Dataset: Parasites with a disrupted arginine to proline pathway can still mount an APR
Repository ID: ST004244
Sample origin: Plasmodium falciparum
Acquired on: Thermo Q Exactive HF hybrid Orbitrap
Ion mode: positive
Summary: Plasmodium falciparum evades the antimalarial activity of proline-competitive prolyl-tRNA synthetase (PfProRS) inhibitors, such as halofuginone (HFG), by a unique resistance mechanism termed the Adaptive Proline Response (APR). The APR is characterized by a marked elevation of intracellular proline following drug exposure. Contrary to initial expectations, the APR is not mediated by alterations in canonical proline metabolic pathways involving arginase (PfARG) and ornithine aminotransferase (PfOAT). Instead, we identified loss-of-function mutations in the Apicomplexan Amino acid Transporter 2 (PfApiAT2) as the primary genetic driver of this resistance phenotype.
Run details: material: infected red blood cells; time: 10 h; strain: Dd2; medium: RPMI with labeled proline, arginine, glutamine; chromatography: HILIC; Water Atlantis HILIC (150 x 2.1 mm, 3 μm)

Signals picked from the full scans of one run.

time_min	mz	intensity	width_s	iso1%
1.54	198.185	4.9e6	30	-
1.54	196.169	3.7e6	13	-
1.56	124.087	2.3e7	2	-
1.56	102.128	4.2e6	2	-
1.60	124.087	1.9e7	1	-
1.61	124.087	2.1e7	2	6
1.62	124.087	2.0e7	6	-
1.68	638.570	3.7e6	4	43
1.69	636.555	4.1e6	4	43
1.70	198.185	3.7e6	2	-
1.72	654.330	8.9e6	5	36
1.72	637.304	5.3e6	5	36
1.72	214.089	1.4e7	3	-
1.73	391.283	4.7e6	5	27
1.73	198.185	3.8e6	3	-
1.78	124.087	2.0e7	3	-
1.78	198.185	3.8e6	2	-
1.81	198.185	3.9e6	4	-
1.82	685.622	1.1e7	3	47
1.86	369.351	2.0e7	3	30
1.87	124.087	1.8e7	2	-
1.92	701.617	3.6e7	4	49
1.92	648.628	7.8e6	3	45
1.92	646.612	3.7e6	3	49
1.96	119.086	5.6e6	1	-
1.97	399.250	6.9e6	3	18
1.97	665.654	4.5e6	3	48
1.97	538.519	3.9e6	3	39
1.98	460.268	2.9e7	4	28
1.98	119.086	1.8e7	1	9
1.98	437.192	5.2e6	3	-
1.98	198.185	4.4e6	4	-
1.99	415.210	1.4e8	3	26
1.99	432.237	7.4e7	3	26
1.99	281.138	6.8e6	4	16
1.99	135.080	4.9e6	4	10
1.99	119.086	1.8e7	2	9
2.01	338.341	9.3e6	4	25
2.01	226.180	6.4e6	4	14
2.01	228.195	4.9e6	4	15
2.02	124.087	2.0e7	1	-
2.02	298.102	4.8e6	3	14
2.03	315.129	6.1e6	3	13
2.03	124.087	2.3e7	2	-
2.03	198.185	5.0e6	3	-
2.05	265.003	7.1e7	2	3
2.05	279.018	7.2e6	4	4
2.05	124.087	2.3e7	2	-
2.06	214.089	1.7e7	21	-
2.07	265.003	5.9e7	1	-
2.07	158.154	1.2e7	1	10
2.09	124.087	2.0e7	4	-
2.09	681.648	1.1e7	2	46
2.10	228.195	1.6e7	1	-
2.10	198.185	8.3e6	2	14
2.10	199.180	3.7e6	2	13
2.11	355.062	3.8e7	2	20
2.11	300.289	6.7e6	2	17
2.11	163.133	4.4e6	2	8
2.11	226.180	5.8e6	2	16
2.11	186.221	5.1e6	1	-
2.11	328.320	4.7e6	2	19
2.11	244.190	4.6e6	2	14
2.11	214.180	4.6e6	2	13
2.11	326.304	3.8e6	2	23
2.13	214.089	2.5e7	7	-
2.15	186.221	7.0e6	2	14
2.16	124.087	1.3e7	1	-
2.17	198.185	4.0e6	1	-
2.17	124.087	1.4e7	1	-
2.19	198.185	4.1e6	2	-
2.19	124.087	1.7e7	4	-
2.24	198.185	4.3e6	3	-
2.25	124.087	1.8e7	3	-
2.27	198.185	4.2e6	2	-
2.28	124.087	2.0e7	1	-
2.31	124.087	2.2e7	2	-
2.31	198.185	4.7e6	2	11
2.34	124.087	2.2e7	2	-
2.37	124.087	2.3e7	1	-
2.40	124.087	2.5e7	3	-
2.42	198.185	5.1e6	7	-
2.44	198.185	4.8e6	2	-
2.45	124.087	2.7e7	3	-
2.50	124.087	2.6e7	7	-
2.52	228.195	1.7e7	2	14
2.52	198.185	7.6e6	4	-
2.53	214.180	4.2e6	1	13
2.54	226.180	3.8e6	2	13
2.54	198.185	1.0e7	2	13
2.56	214.089	1.6e7	16	-
2.60	124.087	2.5e7	5	-
2.66	171.149	3.7e6	6	10
2.68	124.087	2.4e7	2	6
2.68	198.185	4.5e6	4	-
2.71	214.089	1.7e7	8	-
2.72	198.185	4.6e6	11	14
2.74	124.087	2.4e7	3	-
2.79	616.175	1.8e7	16	39
2.79	669.179	1.2e7	15	40
